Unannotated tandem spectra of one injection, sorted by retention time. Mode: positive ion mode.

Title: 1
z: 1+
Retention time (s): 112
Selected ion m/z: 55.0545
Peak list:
m/z=55.0545, ab=100
m/z=53.0389, ab=37
m/z=53.0025, ab=14
m/z=51.0233, ab=2

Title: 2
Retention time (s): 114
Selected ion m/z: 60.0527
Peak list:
m/z=60.0528, ab=100
m/z=54.0059, ab=1

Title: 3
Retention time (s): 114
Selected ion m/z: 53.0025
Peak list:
m/z=53.0025, ab=100
m/z=51.0233, ab=1

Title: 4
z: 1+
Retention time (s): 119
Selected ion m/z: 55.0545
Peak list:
m/z=55.0546, ab=100
m/z=53.0389, ab=34
m/z=53.0025, ab=18
m/z=51.0233, ab=1

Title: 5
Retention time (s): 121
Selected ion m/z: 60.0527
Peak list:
m/z=60.0527, ab=100
m/z=54.0059, ab=1
m/z=58.0372, ab=1

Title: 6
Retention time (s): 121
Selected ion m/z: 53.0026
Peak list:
m/z=53.0025, ab=100
m/z=53.0389, ab=13

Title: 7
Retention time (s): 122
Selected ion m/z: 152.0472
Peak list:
m/z=152.0472, ab=100
m/z=59.0732, ab=24
m/z=58.0654, ab=14
m/z=110.0600, ab=7

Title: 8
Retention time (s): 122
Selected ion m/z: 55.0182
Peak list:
m/z=53.0389, ab=100
m/z=53.0025, ab=50
m/z=55.0182, ab=33
m/z=51.0232, ab=5

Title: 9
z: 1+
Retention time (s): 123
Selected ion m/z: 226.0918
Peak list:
m/z=95.8817, ab=100
m/z=92.0802, ab=98
m/z=136.0074, ab=95
m/z=120.0553, ab=94
m/z=65.0427, ab=88
m/z=51.0655, ab=79
m/z=61.0028, ab=76

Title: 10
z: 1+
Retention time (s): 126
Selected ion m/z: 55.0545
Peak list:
m/z=55.0545, ab=100
m/z=53.0389, ab=38
m/z=53.0026, ab=17
m/z=51.0234, ab=2

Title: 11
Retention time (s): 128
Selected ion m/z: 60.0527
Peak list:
m/z=60.0527, ab=100
m/z=54.0060, ab=1

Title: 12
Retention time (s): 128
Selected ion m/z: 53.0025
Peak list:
m/z=53.0026, ab=100
m/z=53.0389, ab=12

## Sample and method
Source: Homo sapiens
Preparation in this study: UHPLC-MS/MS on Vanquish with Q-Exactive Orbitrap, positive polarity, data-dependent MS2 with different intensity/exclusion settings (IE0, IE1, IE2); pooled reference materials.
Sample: material: serum; method: LC-MS/MS positive, data-dependent MS2 setting IE1
Dataset: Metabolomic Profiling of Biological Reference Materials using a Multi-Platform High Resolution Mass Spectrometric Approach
